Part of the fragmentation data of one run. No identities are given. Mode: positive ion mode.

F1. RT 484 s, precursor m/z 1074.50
moz=114.893 intensity=9; moz=1020.513 intensity=9; moz=1050.612 intensity=7; moz=1052.576 intensity=11; moz=1052.667 intensity=7; moz=1053.579 intensity=19; moz=1054.567 intensity=14; moz=1054.609 intensity=8; moz=1055.587 intensity=22; moz=1056.601 intensity=100; moz=1057.167 intensity=12; moz=1057.602 intensity=54; moz=1058.598 intensity=29; moz=1059.579 intensity=30; moz=1060.604 intensity=11; moz=1060.667 intensity=9; moz=1062.583 intensity=9; moz=1062.689 intensity=11; moz=1063.136 intensity=28; moz=1064.508 intensity=12; moz=1067.247 intensity=11; moz=1067.622 intensity=11; moz=1069.558 intensity=21; moz=1070.625 intensity=88; moz=1070.858 intensity=11; moz=1071.623 intensity=84; moz=1072.590 intensity=39; moz=1072.663 intensity=20

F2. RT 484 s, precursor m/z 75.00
moz=53.001 intensity=11; moz=53.039 intensity=4; moz=55.053 intensity=4; moz=58.064 intensity=4; moz=59.048 intensity=100; moz=60.043 intensity=6; moz=61.031 intensity=6; moz=69.044 intensity=25; moz=70.064 intensity=5; moz=72.079 intensity=3

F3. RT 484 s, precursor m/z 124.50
moz=55.055 intensity=6; moz=58.032 intensity=5; moz=58.066 intensity=52; moz=59.050 intensity=33; moz=59.072 intensity=15; moz=65.039 intensity=23; moz=69.070 intensity=7; moz=72.082 intensity=12; moz=73.064 intensity=19; moz=77.040 intensity=8; moz=79.055 intensity=8; moz=81.070 intensity=7; moz=84.961 intensity=4; moz=91.054 intensity=7; moz=92.058 intensity=6; moz=93.034 intensity=10; moz=96.062 intensity=4; moz=100.077 intensity=9; moz=107.073 intensity=7; moz=108.080 intensity=4; moz=109.012 intensity=14; moz=114.092 intensity=10; moz=118.087 intensity=100; moz=119.092 intensity=8; moz=120.087 intensity=5; moz=121.030 intensity=16; moz=121.098 intensity=7; moz=122.098 intensity=9

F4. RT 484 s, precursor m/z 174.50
moz=55.055 intensity=21; moz=65.038 intensity=19; moz=69.070 intensity=18; moz=73.066 intensity=19; moz=77.038 intensity=34; moz=79.055 intensity=32; moz=81.070 intensity=18; moz=84.960 intensity=39; moz=91.055 intensity=38; moz=93.064 intensity=34; moz=95.085 intensity=18; moz=105.071 intensity=49; moz=107.050 intensity=32; moz=107.081 intensity=41; moz=117.067 intensity=33; moz=118.087 intensity=25; moz=121.029 intensity=39; moz=121.104 intensity=19; moz=132.079 intensity=22; moz=133.069 intensity=28; moz=135.047 intensity=100; moz=136.049 intensity=24; moz=143.077 intensity=26; moz=149.025 intensity=64; moz=150.026 intensity=17; moz=163.040 intensity=36; moz=170.110 intensity=24; moz=171.106 intensity=19

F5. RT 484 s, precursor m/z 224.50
moz=59.047 intensity=14; moz=69.069 intensity=15; moz=91.053 intensity=19; moz=93.067 intensity=16; moz=111.115 intensity=19; moz=119.085 intensity=18; moz=133.099 intensity=15; moz=140.998 intensity=17; moz=149.023 intensity=100; moz=150.024 intensity=14; moz=151.111 intensity=18; moz=158.027 intensity=18; moz=159.064 intensity=40; moz=165.055 intensity=32; moz=167.109 intensity=14; moz=177.052 intensity=22; moz=183.091 intensity=16; moz=184.086 intensity=14; moz=205.158 intensity=70; moz=206.164 intensity=14; moz=207.172 intensity=24; moz=209.155 intensity=15; moz=214.082 intensity=16; moz=217.103 intensity=22; moz=219.175 intensity=14; moz=220.182 intensity=36; moz=221.185 intensity=24; moz=222.111 intensity=18

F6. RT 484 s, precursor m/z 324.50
moz=89.059 intensity=30; moz=98.984 intensity=29; moz=111.114 intensity=41; moz=112.894 intensity=41; moz=133.086 intensity=48; moz=177.109 intensity=50; moz=189.116 intensity=33; moz=197.926 intensity=36; moz=199.165 intensity=55; moz=209.130 intensity=39; moz=224.059 intensity=38; moz=255.113 intensity=31; moz=263.136 intensity=36; moz=279.092 intensity=40; moz=287.125 intensity=33; moz=291.193 intensity=54; moz=303.121 intensity=63; moz=304.202 intensity=30; moz=307.245 intensity=49; moz=308.150 intensity=39; moz=311.171 intensity=30; moz=311.203 intensity=86; moz=313.261 intensity=47; moz=317.109 intensity=100; moz=318.106 intensity=39; moz=319.125 intensity=80; moz=321.134 intensity=52; moz=321.895 intensity=30

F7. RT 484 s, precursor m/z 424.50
moz=133.086 intensity=25; moz=147.063 intensity=15; moz=177.109 intensity=15; moz=185.114 intensity=20; moz=207.027 intensity=16; moz=221.127 intensity=21; moz=261.151 intensity=15; moz=295.102 intensity=21; moz=296.104 intensity=17; moz=391.224 intensity=14; moz=396.757 intensity=22; moz=397.256 intensity=25; moz=398.749 intensity=16; moz=399.211 intensity=17; moz=402.226 intensity=21; moz=404.751 intensity=23; moz=405.255 intensity=16; moz=405.761 intensity=53; moz=406.261 intensity=41; moz=407.172 intensity=26; moz=407.264 intensity=16; moz=409.188 intensity=19; moz=411.262 intensity=14; moz=413.255 intensity=20; moz=415.251 intensity=100; moz=416.255 intensity=23; moz=419.267 intensity=18; moz=420.258 intensity=15

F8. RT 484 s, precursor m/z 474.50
moz=86.058 intensity=3; moz=89.058 intensity=19; moz=133.084 intensity=34; moz=147.066 intensity=4; moz=177.111 intensity=17; moz=221.137 intensity=8; moz=265.162 intensity=4; moz=309.191 intensity=4; moz=341.016 intensity=12; moz=342.016 intensity=4; moz=371.226 intensity=4; moz=415.257 intensity=5; moz=429.085 intensity=8; moz=430.087 intensity=3; moz=445.120 intensity=11; moz=445.274 intensity=8; moz=446.121 intensity=6; moz=447.118 intensity=4; moz=453.211 intensity=10; moz=454.285 intensity=18; moz=454.788 intensity=8; moz=455.261 intensity=7; moz=459.279 intensity=100; moz=460.194 intensity=3; moz=460.282 intensity=32; moz=461.290 intensity=16; moz=461.792 intensity=4; moz=472.268 intensity=4

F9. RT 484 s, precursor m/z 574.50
moz=89.059 intensity=6; moz=133.087 intensity=14; moz=155.071 intensity=8; moz=177.112 intensity=6; moz=287.152 intensity=3; moz=305.162 intensity=6; moz=455.246 intensity=3; moz=499.273 intensity=5; moz=543.301 intensity=100; moz=544.306 intensity=38; moz=545.307 intensity=10; moz=555.244 intensity=8; moz=556.348 intensity=3; moz=560.327 intensity=85; moz=561.333 intensity=39; moz=562.336 intensity=13; moz=563.340 intensity=3; moz=564.346 intensity=3; moz=565.285 intensity=14; moz=565.352 intensity=5; moz=565.856 intensity=4; moz=566.286 intensity=4; moz=571.359 intensity=4

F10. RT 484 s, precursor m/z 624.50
moz=221.085 intensity=10; moz=355.070 intensity=25; moz=356.067 intensity=9; moz=445.255 intensity=9; moz=586.362 intensity=12; moz=587.329 intensity=39; moz=588.361 intensity=37; moz=589.363 intensity=19; moz=594.363 intensity=8; moz=598.353 intensity=8; moz=601.369 intensity=9; moz=602.395 intensity=11; moz=603.790 intensity=25; moz=604.356 intensity=100; moz=605.353 intensity=41; moz=606.364 intensity=12; moz=608.360 intensity=10; moz=610.190 intensity=30; moz=610.356 intensity=26; moz=611.189 intensity=27; moz=611.366 intensity=10; moz=612.188 intensity=12; moz=615.293 intensity=10; moz=616.342 intensity=12; moz=619.888 intensity=16; moz=620.384 intensity=16; moz=620.888 intensity=14; moz=621.390 intensity=12

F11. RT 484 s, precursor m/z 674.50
moz=429.089 intensity=23; moz=641.388 intensity=35; moz=641.895 intensity=64; moz=642.398 intensity=100; moz=642.902 intensity=37; moz=649.897 intensity=52; moz=650.396 intensity=49; moz=650.901 intensity=31; moz=651.305 intensity=28; moz=651.397 intensity=23; moz=652.323 intensity=24; moz=653.402 intensity=24; moz=654.390 intensity=27; moz=655.408 intensity=48; moz=656.402 intensity=23; moz=658.847 intensity=22; moz=659.327 intensity=34; moz=660.372 intensity=22; moz=660.876 intensity=26; moz=661.382 intensity=37; moz=661.885 intensity=26; moz=664.387 intensity=32; moz=665.381 intensity=29; moz=666.382 intensity=29; moz=667.410 intensity=44; moz=668.397 intensity=34; moz=669.385 intensity=25; moz=670.310 intensity=21

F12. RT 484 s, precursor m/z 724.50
moz=389.129 intensity=14; moz=445.249 intensity=43; moz=574.285 intensity=47; moz=575.301 intensity=16; moz=645.327 intensity=100; moz=646.333 intensity=31; moz=694.397 intensity=14; moz=697.425 intensity=52; moz=697.926 intensity=33; moz=698.427 intensity=19; moz=699.434 intensity=48; moz=700.447 intensity=40; moz=701.445 intensity=17; moz=704.924 intensity=16; moz=705.420 intensity=54; moz=705.923 intensity=41; moz=706.409 intensity=24; moz=707.404 intensity=16; moz=708.246 intensity=17; moz=709.403 intensity=18; moz=710.412 intensity=36; moz=711.420 intensity=17; moz=712.425 intensity=19; moz=716.401 intensity=22; moz=717.407 intensity=16; moz=719.402 intensity=14; moz=721.409 intensity=50; moz=722.418 intensity=24

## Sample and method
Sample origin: Homo sapiens
Acquired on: TripleTOF 5600+
Sample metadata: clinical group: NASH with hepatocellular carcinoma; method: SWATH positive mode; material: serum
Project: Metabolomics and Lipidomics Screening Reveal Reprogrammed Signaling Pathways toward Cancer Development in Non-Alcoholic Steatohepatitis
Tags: NASH, HCC, Cancer, Metabolomics
MassIVE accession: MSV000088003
